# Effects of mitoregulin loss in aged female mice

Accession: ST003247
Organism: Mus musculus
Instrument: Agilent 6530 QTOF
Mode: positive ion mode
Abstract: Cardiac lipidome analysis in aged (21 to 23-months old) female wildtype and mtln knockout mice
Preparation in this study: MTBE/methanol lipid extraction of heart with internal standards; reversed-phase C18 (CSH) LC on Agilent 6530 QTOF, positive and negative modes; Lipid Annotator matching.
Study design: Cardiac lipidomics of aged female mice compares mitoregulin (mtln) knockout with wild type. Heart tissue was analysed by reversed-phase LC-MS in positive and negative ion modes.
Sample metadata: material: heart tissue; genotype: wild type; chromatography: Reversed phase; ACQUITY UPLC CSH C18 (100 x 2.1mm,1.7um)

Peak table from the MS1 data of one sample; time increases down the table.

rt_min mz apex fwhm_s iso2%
7.29 1511.167 4.0e3 6 62
7.29 344.228 2.7e3 25 -
7.29 889.577 2.2e3 6 -
7.30 1561.181 1.5e4 4 45
7.30 1537.179 9.6e3 6 -
7.30 603.535 5.7e3 11 -
7.30 1522.136 2.5e3 4 -
7.31 1506.203 1.1e4 4 -
7.31 1469.120 2.9e3 6 43
7.31 1528.129 2.7e3 3 -
7.31 1482.062 2.5e3 6 57
7.31 738.512 2.3e3 9 -
7.31 854.707 2.1e3 7 -
7.32 692.560 2.4e4 7 10
7.32 743.603 2.0e4 6 14
7.32 1519.142 1.1e4 4 54
7.32 1536.095 3.8e3 6 -
7.32 1488.047 2.2e3 6 -
7.35 1464.041 1.8e4 5 44
7.35 750.875 6.9e3 4 -
7.35 763.555 1.7e3 14 -
7.36 750.748 2.1e4 4 -
7.36 730.543 2.0e4 6 -
7.36 1518.045 7.5e3 5 -
7.36 607.510 1.7e3 7 -
7.36 165.633 1.6e3 4 -
7.37 849.647 1.3e4 7 20
7.37 1021.620 3.6e3 6 65
7.38 605.316 1.8e4 5 8
7.38 1494.085 3.1e3 7 -
7.38 802.577 2.4e3 14 -
7.40 1544.097 1.1e4 7 53
7.40 865.650 1.1e4 7 22
7.40 1034.762 5.8e3 11 26
7.40 1512.052 2.7e3 4 -
7.40 619.441 2.2e3 8 -
7.40 928.656 1.8e3 8 -
7.41 1490.056 9.4e3 6 47
7.41 517.887 6.1e3 11 -
7.41 1521.091 3.1e3 6 -
